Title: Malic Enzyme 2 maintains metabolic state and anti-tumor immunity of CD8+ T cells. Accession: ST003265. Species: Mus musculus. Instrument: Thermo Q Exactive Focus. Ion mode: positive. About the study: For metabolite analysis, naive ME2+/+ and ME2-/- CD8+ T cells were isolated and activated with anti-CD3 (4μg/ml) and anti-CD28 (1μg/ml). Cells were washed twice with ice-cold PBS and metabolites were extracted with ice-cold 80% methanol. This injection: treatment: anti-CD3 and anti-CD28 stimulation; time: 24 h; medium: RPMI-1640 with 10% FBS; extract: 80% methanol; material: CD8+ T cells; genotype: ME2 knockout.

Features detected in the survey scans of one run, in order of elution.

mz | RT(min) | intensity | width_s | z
645.497 | 2.87 | 1.7e5 | 9 | -
196.169 | 2.87 | 1.6e5 | 6 | -
254.172 | 2.87 | 1.6e5 | 5 | -
83.724 | 2.87 | 1.5e5 | 5 | -
211.144 | 2.87 | 1.3e5 | 7 | -
757.471 | 2.87 | 1.3e5 | 5 | -
195.138 | 2.87 | 1.2e5 | 5 | -
219.187 | 2.87 | 1.2e5 | 5 | -
163.133 | 2.89 | 1.5e6 | 10 | -
78.721 | 2.89 | 4.7e5 | 10 | -
83.613 | 2.89 | 4.1e5 | 8 | -
107.070 | 2.89 | 3.6e5 | 8 | -
207.159 | 2.89 | 3.2e5 | 7 | -
729.419 | 2.89 | 3.1e5 | 9 | -
286.249 | 2.89 | 2.5e5 | 11 | -
155.107 | 2.89 | 2.4e5 | 12 | -
773.445 | 2.89 | 2.1e5 | 8 | -
788.537 | 2.89 | 2.0e5 | 6 | 2
78.833 | 2.89 | 1.6e5 | 8 | -
874.573 | 2.89 | 1.5e5 | 6 | -
431.206 | 2.89 | 1.5e5 | 8 | -
88.616 | 2.89 | 1.2e5 | 4 | -
114.066 | 2.89 | 1.1e5 | 7 | -
540.437 | 2.90 | 1.1e6 | 8 | 1
854.582 | 2.90 | 5.7e5 | 6 | 1
395.044 | 2.90 | 3.2e5 | 5 | -
88.505 | 2.90 | 2.9e5 | 7 | -
811.051 | 2.90 | 2.3e5 | 7 | 2
381.311 | 2.90 | 1.4e5 | 7 | -
97.076 | 2.90 | 1.2e5 | 7 | -
379.070 | 2.92 | 1.3e6 | 5 | -
114.037 | 2.92 | 1.1e6 | 5 | -
352.132 | 2.92 | 9.8e5 | 5 | -
373.062 | 2.92 | 8.5e5 | 5 | 1
307.111 | 2.92 | 7.5e5 | 5 | -
691.187 | 2.92 | 7.2e5 | 4 | -
841.370 | 2.92 | 5.1e5 | 5 | -
464.047 | 2.92 | 3.7e5 | 5 | -
442.065 | 2.92 | 3.4e5 | 4 | -
771.292 | 2.92 | 3.3e5 | 5 | -
